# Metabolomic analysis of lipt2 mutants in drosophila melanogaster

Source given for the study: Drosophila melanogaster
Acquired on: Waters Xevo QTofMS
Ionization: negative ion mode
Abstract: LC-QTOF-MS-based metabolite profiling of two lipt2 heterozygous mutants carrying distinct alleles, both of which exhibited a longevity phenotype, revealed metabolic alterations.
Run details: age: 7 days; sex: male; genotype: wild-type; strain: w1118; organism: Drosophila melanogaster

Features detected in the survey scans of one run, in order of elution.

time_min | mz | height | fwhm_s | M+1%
19.04 | 128.958 | 7.1e0 | 6 | -
19.06 | 142.020 | 1.0e1 | 10 | -
19.06 | 60.016 | 5.1e0 | 21 | -
19.06 | 125.037 | 3.0e0 | 4 | -
19.09 | 188.968 | 7.1e0 | 7 | -
19.13 | 242.972 | 8.1e0 | 6 | -
19.14 | 284.986 | 5.1e0 | 6 | -
19.15 | 105.015 | 3.0e0 | 6 | -
19.17 | 128.002 | 5.1e0 | 6 | -
19.21 | 158.990 | 6.1e0 | 4 | -
19.22 | 142.979 | 1.5e1 | 5 | -
19.28 | 116.972 | 5.1e0 | 8 | -
19.30 | 60.022 | 4.1e0 | 5 | -
19.31 | 240.975 | 1.4e1 | 7 | -
19.31 | 128.956 | 5.1e0 | 7 | -
19.33 | 243.970 | 3.0e0 | 8 | -
19.35 | 188.974 | 1.2e1 | 8 | -
19.36 | 244.974 | 6.1e0 | 4 | -
19.40 | 242.972 | 1.0e1 | 6 | -
19.40 | 128.967 | 7.1e0 | 7 | -
19.41 | 158.005 | 3.0e0 | 5 | -
19.42 | 219.007 | 3.0e0 | 5 | -
19.49 | 61.019 | 4.1e0 | 8 | -
19.49 | 154.999 | 2.0e0 | 8 | -
19.50 | 242.961 | 1.0e1 | 8 | -
19.51 | 188.971 | 1.0e1 | 6 | -
19.55 | 118.917 | 1.5e1 | 10 | -
19.56 | 158.994 | 6.1e0 | 6 | -
19.59 | 142.025 | 1.2e1 | 3 | -
19.59 | 91.003 | 6.8e0 | 6 | -
19.59 | 192.959 | 4.1e0 | 8 | -
19.63 | 128.961 | 8.1e0 | 16 | -
19.65 | 240.972 | 1.5e1 | 3 | -
19.65 | 285.005 | 3.0e0 | 3 | -
19.66 | 218.004 | 8.4e0 | 4 | -
19.67 | 105.020 | 3.0e0 | 8 | -
19.72 | 240.965 | 1.5e1 | 5 | -
19.72 | 188.974 | 1.0e1 | 9 | -
19.72 | 223.021 | 4.1e0 | 8 | -
19.74 | 142.019 | 9.1e0 | 12 | -
19.74 | 128.950 | 4.1e0 | 6 | -
19.80 | 218.012 | 9.0e0 | 6 | -
19.80 | 158.996 | 8.1e0 | 6 | -
19.80 | 172.833 | 4.1e0 | 5 | -
19.85 | 201.027 | 3.0e0 | 3 | -
19.86 | 188.973 | 1.1e1 | 6 | -
19.90 | 184.957 | 3.0e0 | 6 | -
19.92 | 186.964 | 2.0e0 | 3 | -
